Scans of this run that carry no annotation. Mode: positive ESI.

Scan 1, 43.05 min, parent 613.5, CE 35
335.5 (16), 337.4 (14), 489.5 (11), 503.5 (23), 521.5 (42), 522.6 (17), 529.5 (13), 539.5 (23), 595.5 (100), 596.5 (37)

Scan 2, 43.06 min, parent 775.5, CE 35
443.2 (15), 587.4 (12), 613.5 (100), 614.7 (37), 644.3 (12), 685.6 (13), 721.5 (17), 739.5 (37), 757.2 (74), 757.8 (20)

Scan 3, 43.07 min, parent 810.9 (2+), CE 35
666.1 (29), 680.1 (100), 681.1 (23), 722.7 (30), 736.4 (84), 737.1 (100), 738.0 (17), 788.2 (26), 1164.6 (32), 1165.7 (16)

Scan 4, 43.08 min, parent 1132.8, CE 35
665.4 (4), 1043.4 (5), 1101.5 (100)

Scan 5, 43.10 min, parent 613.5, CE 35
335.5 (12), 337.5 (11), 489.5 (14), 503.4 (24), 521.5 (43), 522.6 (12), 539.5 (21), 543.5 (11), 595.5 (100), 596.5 (28)

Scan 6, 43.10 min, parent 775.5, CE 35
335.2 (16), 393.6 (7), 405.3 (19), 497.5 (9), 579.5 (8), 613.6 (71), 614.6 (10), 721.6 (20), 739.5 (53), 757.3 (100)

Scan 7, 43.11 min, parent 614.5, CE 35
335.4 (19), 337.4 (14), 489.5 (15), 503.4 (25), 521.4 (43), 522.5 (13), 539.5 (27), 543.4 (11), 595.5 (100), 596.5 (37)

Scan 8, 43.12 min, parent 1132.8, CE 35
665.3 (4), 1101.4 (100)

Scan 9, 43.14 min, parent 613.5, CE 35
335.4 (17), 337.4 (11), 489.5 (13), 503.4 (22), 517.4 (11), 521.5 (57), 522.6 (21), 539.6 (27), 595.5 (100), 596.6 (38)

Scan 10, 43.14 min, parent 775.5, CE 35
386.8 (13), 405.3 (14), 503.2 (11), 613.6 (100), 637.9 (13), 679.1 (14), 697.5 (10), 721.5 (28), 739.4 (55), 757.3 (82)

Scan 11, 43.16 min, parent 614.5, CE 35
335.4 (11), 337.3 (12), 489.4 (11), 503.5 (20), 521.5 (36), 522.5 (14), 539.6 (32), 577.6 (8), 595.6 (100), 596.5 (43)

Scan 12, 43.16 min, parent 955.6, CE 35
335.4 (7), 595.5 (16), 613.5 (100), 614.6 (29), 757.4 (4)

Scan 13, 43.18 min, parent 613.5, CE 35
335.4 (8), 337.4 (9), 489.5 (12), 503.4 (21), 521.5 (40), 522.6 (13), 539.4 (21), 540.6 (10), 595.5 (100), 596.5 (33)

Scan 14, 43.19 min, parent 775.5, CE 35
387.3 (11), 423.3 (10), 613.5 (64), 614.6 (17), 637.9 (10), 655.3 (14), 697.5 (10), 721.5 (35), 739.4 (28), 757.4 (100)

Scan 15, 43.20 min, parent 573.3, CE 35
313.4 (10), 317.4 (9), 497.5 (10), 537.3 (28), 540.7 (10), 542.3 (58), 543.1 (13), 549.8 (7), 555.1 (100), 562.9 (14)

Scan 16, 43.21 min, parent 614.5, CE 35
335.3 (11), 337.5 (12), 475.4 (10), 489.4 (13), 503.4 (26), 521.5 (42), 522.6 (16), 539.6 (21), 595.5 (100), 596.5 (40)

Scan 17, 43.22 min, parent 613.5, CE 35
335.3 (13), 337.4 (13), 489.5 (10), 503.5 (20), 521.5 (41), 522.5 (14), 539.5 (22), 540.6 (10), 595.5 (100), 596.6 (24)

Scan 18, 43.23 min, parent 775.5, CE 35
335.4 (13), 405.4 (19), 595.6 (14), 613.5 (100), 614.5 (12), 697.6 (11), 703.7 (13), 721.8 (34), 739.4 (53), 757.5 (88)

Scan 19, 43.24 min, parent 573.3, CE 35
213.3 (6), 243.2 (9), 261.1 (12), 313.3 (21), 451.0 (7), 537.3 (18), 542.4 (31), 543.5 (9), 555.3 (100), 562.7 (14)

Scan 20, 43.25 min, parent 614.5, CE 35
335.4 (11), 337.4 (17), 489.5 (12), 503.5 (18), 521.5 (50), 522.5 (14), 539.5 (23), 577.5 (10), 595.6 (100), 596.6 (42)

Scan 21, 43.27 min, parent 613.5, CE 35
333.4 (9), 335.3 (13), 489.5 (10), 503.4 (24), 521.4 (34), 522.4 (17), 531.5 (9), 539.5 (23), 595.5 (100), 596.4 (31)

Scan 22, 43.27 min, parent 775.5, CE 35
335.3 (21), 611.6 (18), 613.6 (100), 614.6 (16), 679.5 (14), 697.4 (13), 703.6 (19), 721.5 (42), 739.6 (63), 757.4 (78)

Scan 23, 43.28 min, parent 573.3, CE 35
171.2 (7), 317.3 (16), 359.5 (6), 492.9 (9), 497.8 (10), 533.5 (8), 537.1 (24), 541.2 (6), 542.6 (29), 555.2 (100)

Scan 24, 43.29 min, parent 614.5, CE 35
259.4 (9), 335.4 (15), 489.4 (11), 503.4 (28), 521.6 (39), 522.6 (13), 539.6 (21), 577.5 (9), 595.5 (100), 596.5 (33)

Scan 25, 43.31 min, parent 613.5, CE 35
335.4 (13), 337.5 (10), 489.4 (12), 503.4 (22), 521.5 (38), 522.6 (15), 539.6 (26), 557.5 (12), 595.5 (100), 596.5 (28)

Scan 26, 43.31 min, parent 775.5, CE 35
335.3 (14), 405.3 (34), 443.3 (20), 479.5 (13), 613.6 (82), 697.6 (22), 703.6 (17), 721.6 (45), 739.5 (57), 757.4 (100)

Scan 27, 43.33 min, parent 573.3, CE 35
166.2 (5), 311.3 (5), 313.3 (14), 497.6 (4), 537.3 (18), 542.5 (30), 543.5 (9), 549.5 (7), 554.2 (5), 555.2 (100)

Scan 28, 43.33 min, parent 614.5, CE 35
333.2 (10), 335.3 (10), 489.5 (12), 503.5 (25), 521.5 (40), 522.6 (14), 529.5 (10), 539.5 (21), 595.5 (100), 596.6 (38)

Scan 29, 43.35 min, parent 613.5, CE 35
335.3 (12), 337.5 (9), 489.4 (12), 503.5 (19), 521.5 (42), 522.6 (10), 539.5 (27), 557.5 (9), 595.4 (100), 596.5 (26)

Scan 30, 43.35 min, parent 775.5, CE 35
313.4 (20), 461.3 (18), 488.5 (31), 613.6 (75), 614.6 (21), 697.7 (17), 703.4 (19), 721.5 (34), 739.5 (89), 757.5 (100)

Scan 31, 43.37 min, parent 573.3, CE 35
262.4 (12), 313.4 (14), 317.3 (11), 331.6 (9), 497.5 (17), 498.5 (6), 506.1 (10), 537.3 (18), 542.5 (28), 555.2 (100)

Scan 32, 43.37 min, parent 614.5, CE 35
333.3 (11), 335.3 (9), 337.4 (9), 489.4 (15), 503.5 (24), 521.5 (41), 522.5 (15), 539.5 (22), 595.5 (100), 596.5 (32)

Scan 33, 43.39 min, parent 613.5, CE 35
335.3 (12), 475.5 (8), 489.3 (18), 503.4 (19), 521.5 (35), 522.4 (17), 529.4 (10), 539.5 (32), 595.5 (100), 596.6 (31)

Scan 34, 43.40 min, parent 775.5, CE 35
405.4 (16), 611.6 (16), 613.5 (66), 614.7 (16), 626.2 (15), 679.8 (21), 697.4 (17), 703.4 (29), 739.4 (48), 757.5 (100)

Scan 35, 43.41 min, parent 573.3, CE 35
317.4 (33), 325.6 (9), 440.8 (10), 483.8 (9), 507.3 (11), 515.5 (19), 537.2 (13), 542.4 (72), 543.3 (25), 555.1 (100)

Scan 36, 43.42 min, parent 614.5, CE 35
335.2 (13), 337.4 (14), 489.6 (11), 503.4 (24), 521.5 (37), 522.5 (14), 539.5 (20), 557.4 (9), 595.5 (100), 596.5 (36)

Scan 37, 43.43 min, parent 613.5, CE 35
335.3 (12), 337.4 (13), 489.5 (13), 503.5 (29), 521.5 (42), 522.6 (15), 539.5 (30), 540.5 (10), 595.5 (100), 596.6 (31)

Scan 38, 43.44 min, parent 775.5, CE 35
335.5 (9), 405.4 (13), 479.3 (9), 613.5 (89), 614.7 (17), 655.6 (13), 697.5 (20), 721.6 (29), 739.5 (78), 757.5 (100)

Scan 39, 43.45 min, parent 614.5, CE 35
335.3 (14), 337.4 (13), 489.5 (13), 503.4 (24), 521.4 (39), 522.5 (15), 539.5 (24), 557.4 (15), 595.5 (100), 596.4 (29)

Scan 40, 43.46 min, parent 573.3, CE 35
189.4 (7), 231.3 (8), 313.4 (16), 317.3 (16), 497.7 (15), 507.3 (8), 537.2 (15), 542.2 (29), 543.9 (12), 555.2 (100)

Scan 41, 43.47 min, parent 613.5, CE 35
335.4 (13), 489.5 (11), 503.6 (21), 521.5 (49), 522.5 (13), 539.5 (30), 540.5 (13), 543.5 (11), 595.5 (100), 596.6 (32)

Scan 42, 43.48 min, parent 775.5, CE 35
335.5 (14), 461.5 (14), 479.4 (18), 613.5 (82), 679.6 (15), 697.3 (18), 721.5 (53), 739.4 (57), 756.9 (18), 757.6 (100)

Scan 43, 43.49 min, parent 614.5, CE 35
337.4 (12), 489.5 (12), 503.5 (21), 504.5 (14), 521.5 (31), 522.6 (14), 539.6 (19), 557.4 (15), 595.5 (100), 596.5 (37)

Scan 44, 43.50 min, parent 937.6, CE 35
302.6 (39), 351.5 (27), 497.5 (22), 593.0 (26), 683.4 (20), 710.1 (22), 739.1 (33), 757.4 (100), 775.6 (22), 859.7 (43)

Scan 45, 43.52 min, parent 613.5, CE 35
335.3 (13), 337.2 (12), 503.6 (26), 521.5 (43), 522.6 (12), 539.5 (26), 540.5 (10), 577.5 (11), 595.5 (100), 596.6 (24)

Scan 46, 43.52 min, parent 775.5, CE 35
335.5 (15), 479.3 (16), 613.6 (71), 614.6 (14), 679.5 (16), 697.3 (21), 721.5 (32), 739.4 (48), 757.4 (100), 758.2 (15)

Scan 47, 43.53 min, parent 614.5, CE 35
335.4 (11), 337.4 (12), 489.4 (13), 503.5 (20), 521.5 (42), 522.4 (15), 539.5 (25), 557.4 (10), 595.5 (100), 596.5 (39)

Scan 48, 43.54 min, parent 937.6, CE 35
351.5 (44), 435.4 (33), 567.3 (33), 576.6 (26), 595.7 (28), 657.6 (48), 683.5 (53), 739.6 (66), 757.3 (100), 919.8 (26)

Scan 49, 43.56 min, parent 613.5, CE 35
335.5 (12), 337.4 (11), 503.4 (26), 521.5 (42), 522.5 (15), 529.5 (9), 539.5 (20), 540.6 (9), 595.5 (100), 596.5 (21)

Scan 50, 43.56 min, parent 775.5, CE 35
335.4 (31), 405.3 (36), 479.1 (22), 613.6 (100), 655.2 (22), 697.5 (23), 721.6 (52), 739.4 (60), 756.9 (28), 757.6 (85)

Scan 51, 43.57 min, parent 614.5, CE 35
333.4 (8), 335.3 (9), 337.4 (10), 503.5 (20), 521.6 (46), 522.6 (11), 539.5 (23), 543.6 (9), 595.5 (100), 596.5 (30)

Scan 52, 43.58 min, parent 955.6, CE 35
335.2 (8), 595.5 (12), 596.5 (6), 613.5 (100), 614.5 (27), 757.3 (6)

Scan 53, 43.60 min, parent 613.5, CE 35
335.4 (9), 337.3 (12), 489.5 (12), 503.5 (18), 521.5 (38), 522.6 (10), 539.5 (23), 543.5 (13), 595.5 (100), 596.6 (22)

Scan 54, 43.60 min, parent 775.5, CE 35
335.5 (12), 461.3 (11), 479.3 (10), 613.6 (89), 614.7 (20), 697.4 (17), 721.5 (28), 739.5 (53), 757.4 (100), 758.6 (10)

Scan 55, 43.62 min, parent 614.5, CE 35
337.3 (13), 475.4 (9), 489.3 (12), 503.4 (27), 521.5 (49), 522.5 (16), 539.6 (27), 557.6 (10), 595.6 (100), 596.5 (31)

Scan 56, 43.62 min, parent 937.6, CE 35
321.3 (35), 333.3 (23), 405.2 (17), 483.9 (24), 557.7 (33), 608.9 (16), 757.4 (100), 832.0 (17), 900.5 (19), 919.4 (58)

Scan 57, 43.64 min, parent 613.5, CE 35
335.3 (13), 489.5 (12), 503.4 (21), 521.4 (46), 522.5 (15), 539.5 (21), 540.6 (12), 557.6 (14), 595.5 (100), 596.5 (29)

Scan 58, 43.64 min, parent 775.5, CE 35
335.4 (16), 405.3 (16), 613.6 (86), 614.5 (18), 697.6 (14), 703.5 (23), 721.6 (66), 739.5 (57), 757.0 (23), 757.6 (100)

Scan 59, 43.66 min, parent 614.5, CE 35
335.5 (16), 337.3 (14), 489.4 (12), 503.6 (23), 521.5 (40), 522.5 (15), 539.5 (20), 543.3 (9), 595.5 (100), 596.6 (34)

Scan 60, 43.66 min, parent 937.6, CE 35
337.5 (44), 347.3 (68), 376.9 (93), 379.1 (98), 479.1 (69), 613.7 (48), 655.5 (60), 679.4 (100), 757.2 (52), 918.4 (41)

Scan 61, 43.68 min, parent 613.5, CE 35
335.4 (13), 489.5 (16), 503.5 (19), 504.5 (10), 521.4 (47), 522.6 (14), 529.5 (10), 539.4 (22), 595.5 (100), 596.6 (33)

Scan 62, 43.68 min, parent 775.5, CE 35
405.2 (20), 479.4 (18), 595.5 (11), 613.6 (100), 679.4 (18), 697.6 (19), 703.6 (11), 721.6 (42), 739.6 (71), 757.4 (91)

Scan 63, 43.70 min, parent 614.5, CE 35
335.2 (13), 337.3 (11), 475.5 (11), 489.3 (13), 503.4 (24), 521.5 (36), 522.6 (11), 539.5 (26), 595.5 (100), 596.5 (38)

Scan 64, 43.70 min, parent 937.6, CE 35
376.1 (30), 405.1 (27), 514.5 (41), 559.3 (100), 613.1 (26), 649.6 (21), 739.6 (32), 757.5 (91), 787.5 (24), 858.6 (42)

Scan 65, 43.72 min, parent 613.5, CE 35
335.5 (12), 337.4 (11), 489.4 (9), 503.4 (25), 521.5 (48), 522.5 (14), 539.5 (29), 557.4 (8), 595.5 (100), 596.6 (27)

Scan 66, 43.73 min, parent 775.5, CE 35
335.6 (10), 479.4 (22), 611.4 (16), 613.6 (94), 614.5 (24), 655.7 (11), 697.4 (19), 721.6 (59), 739.5 (80), 757.4 (100)

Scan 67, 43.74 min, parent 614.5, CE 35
335.4 (14), 337.4 (15), 489.6 (10), 503.5 (20), 521.4 (41), 522.4 (17), 529.6 (11), 539.5 (23), 595.5 (100), 596.6 (33)

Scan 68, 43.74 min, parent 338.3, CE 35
135.2 (7), 163.3 (7), 226.3 (8), 254.4 (9), 268.3 (7), 282.3 (8), 303.4 (64), 304.4 (13), 321.4 (100), 322.4 (23)

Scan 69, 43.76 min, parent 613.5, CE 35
335.5 (13), 489.4 (15), 503.5 (29), 521.7 (42), 522.6 (13), 539.4 (25), 543.5 (12), 557.5 (13), 595.5 (100), 596.6 (38)

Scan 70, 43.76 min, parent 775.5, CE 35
335.4 (14), 405.1 (25), 479.5 (13), 613.6 (84), 697.4 (23), 703.5 (23), 721.8 (20), 739.5 (32), 740.5 (14), 757.4 (100)

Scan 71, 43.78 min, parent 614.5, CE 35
333.1 (9), 335.3 (11), 489.5 (12), 503.5 (20), 521.5 (50), 522.5 (15), 529.5 (10), 539.3 (25), 595.5 (100), 596.5 (46)

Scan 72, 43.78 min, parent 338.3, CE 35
135.1 (6), 149.3 (7), 198.3 (6), 226.3 (9), 240.3 (7), 254.3 (6), 303.4 (69), 304.5 (18), 321.4 (100), 322.4 (21)

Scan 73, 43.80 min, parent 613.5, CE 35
335.4 (15), 337.5 (13), 489.6 (10), 503.5 (17), 521.4 (37), 522.6 (13), 539.6 (24), 543.4 (10), 595.5 (100), 596.6 (28)

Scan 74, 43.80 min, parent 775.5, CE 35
405.4 (36), 479.4 (11), 563.7 (11), 613.6 (100), 697.5 (21), 703.5 (22), 721.6 (28), 739.6 (63), 756.9 (28), 757.6 (86)

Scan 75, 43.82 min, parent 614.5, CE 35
337.4 (12), 489.3 (13), 503.5 (18), 504.5 (11), 521.5 (37), 522.5 (16), 539.6 (20), 557.6 (11), 595.5 (100), 596.5 (41)

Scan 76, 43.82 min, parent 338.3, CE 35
135.2 (7), 149.3 (7), 212.2 (7), 240.3 (6), 254.3 (8), 268.3 (10), 303.4 (72), 304.4 (16), 321.3 (100), 322.3 (23)

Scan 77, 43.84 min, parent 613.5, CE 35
333.2 (13), 335.4 (17), 337.5 (12), 489.4 (17), 503.6 (26), 521.5 (45), 522.7 (15), 539.5 (28), 595.6 (100), 596.5 (34)

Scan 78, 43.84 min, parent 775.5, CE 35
281.1 (10), 479.7 (10), 497.4 (15), 611.7 (10), 613.5 (80), 697.6 (25), 703.9 (9), 721.5 (31), 739.5 (40), 757.4 (100)

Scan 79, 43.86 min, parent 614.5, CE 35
335.3 (16), 337.3 (14), 489.3 (10), 503.5 (22), 521.4 (41), 522.5 (16), 539.5 (19), 540.5 (12), 595.5 (100), 596.5 (37)

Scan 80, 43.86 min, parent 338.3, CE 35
135.2 (6), 149.2 (9), 177.2 (6), 226.4 (7), 240.2 (8), 268.3 (7), 303.4 (73), 304.4 (16), 321.3 (100), 322.4 (22)

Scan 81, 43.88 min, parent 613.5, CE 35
337.3 (12), 489.5 (12), 503.6 (19), 521.5 (42), 522.5 (11), 539.5 (23), 540.6 (11), 557.6 (10), 595.5 (100), 596.5 (38)

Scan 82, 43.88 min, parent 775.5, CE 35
335.3 (14), 405.2 (15), 613.5 (100), 697.5 (22), 703.5 (23), 721.4 (21), 722.4 (22), 739.5 (54), 757.3 (82), 758.1 (17)

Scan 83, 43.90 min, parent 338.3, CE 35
149.2 (6), 163.2 (6), 226.3 (6), 240.4 (10), 254.4 (7), 268.3 (6), 303.4 (71), 304.5 (14), 321.4 (100), 322.4 (20)

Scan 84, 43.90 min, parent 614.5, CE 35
335.4 (9), 337.4 (12), 489.7 (10), 503.5 (17), 521.5 (37), 522.6 (15), 539.6 (26), 540.6 (11), 595.5 (100), 596.6 (44)

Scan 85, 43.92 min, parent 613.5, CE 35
335.3 (12), 337.4 (13), 449.2 (11), 503.5 (24), 521.5 (44), 522.5 (12), 539.5 (27), 577.7 (9), 595.6 (100), 596.5 (32)

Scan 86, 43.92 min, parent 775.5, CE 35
281.2 (18), 461.4 (23), 613.6 (72), 655.4 (17), 679.5 (23), 697.5 (18), 721.6 (47), 739.4 (67), 756.7 (37), 757.4 (100)

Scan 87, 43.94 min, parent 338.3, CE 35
149.3 (6), 212.2 (6), 240.3 (8), 254.4 (6), 268.4 (9), 282.4 (6), 303.4 (67), 304.4 (17), 321.4 (100), 322.4 (21)

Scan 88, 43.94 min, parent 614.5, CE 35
335.4 (11), 337.4 (13), 503.5 (25), 517.5 (11), 521.5 (54), 522.5 (18), 529.6 (12), 539.5 (33), 595.5 (100), 596.5 (42)

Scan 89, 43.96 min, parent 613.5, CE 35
335.4 (12), 337.4 (13), 489.4 (11), 503.5 (24), 521.4 (44), 522.6 (12), 539.5 (30), 577.6 (11), 595.5 (100), 596.6 (32)

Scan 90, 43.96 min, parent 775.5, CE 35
335.3 (16), 461.4 (16), 595.5 (12), 611.4 (11), 613.7 (41), 614.8 (13), 703.6 (16), 721.5 (27), 739.5 (44), 757.4 (100)

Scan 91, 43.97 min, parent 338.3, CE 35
163.2 (7), 212.4 (7), 240.4 (9), 254.3 (10), 268.4 (7), 282.4 (8), 303.4 (62), 304.4 (14), 321.3 (100), 322.3 (22)

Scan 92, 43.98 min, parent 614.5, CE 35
333.4 (8), 335.4 (12), 337.4 (10), 489.4 (9), 503.5 (22), 521.5 (36), 522.5 (14), 539.5 (23), 595.5 (100), 596.5 (32)

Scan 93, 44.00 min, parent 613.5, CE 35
333.3 (10), 337.4 (12), 489.5 (10), 503.5 (21), 521.5 (44), 522.5 (14), 539.5 (21), 540.6 (10), 595.5 (100), 596.6 (30)

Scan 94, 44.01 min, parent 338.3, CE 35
149.3 (6), 163.3 (8), 226.3 (7), 240.3 (9), 254.3 (7), 268.4 (9), 303.3 (75), 304.5 (18), 321.3 (100), 322.3 (23)

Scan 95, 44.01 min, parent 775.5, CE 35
405.3 (19), 497.3 (19), 613.5 (93), 614.7 (15), 679.5 (17), 697.3 (14), 703.6 (14), 721.5 (26), 739.6 (40), 757.4 (100)

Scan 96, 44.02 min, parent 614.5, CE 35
335.3 (20), 337.5 (12), 503.4 (22), 521.5 (39), 522.6 (14), 539.5 (22), 557.5 (10), 595.5 (100), 596.4 (33), 597.5 (11)

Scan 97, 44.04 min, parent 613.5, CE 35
335.5 (10), 337.5 (12), 489.3 (12), 503.4 (26), 504.5 (10), 521.6 (39), 522.6 (19), 539.5 (19), 595.5 (100), 596.6 (29)

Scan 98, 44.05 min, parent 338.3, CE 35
149.3 (7), 163.2 (7), 177.2 (7), 226.4 (6), 254.3 (7), 282.5 (7), 303.4 (74), 304.4 (19), 321.4 (100), 322.4 (22)

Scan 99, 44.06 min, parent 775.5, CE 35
281.2 (22), 335.3 (20), 479.2 (15), 611.7 (24), 613.6 (88), 614.7 (18), 721.7 (34), 739.4 (81), 740.5 (19), 757.3 (100)

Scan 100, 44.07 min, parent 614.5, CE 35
333.3 (13), 335.4 (13), 337.4 (13), 489.5 (10), 503.5 (23), 521.5 (39), 522.5 (17), 539.5 (20), 595.5 (100), 596.5 (40)

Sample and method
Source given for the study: Solanum melongena
Acquired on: LTQ-FT (Thermo Fisher Scientific)
Sample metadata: tissue: peel of fruit; organism: Solanum melongena; cultivar: Senryounigou
Dataset: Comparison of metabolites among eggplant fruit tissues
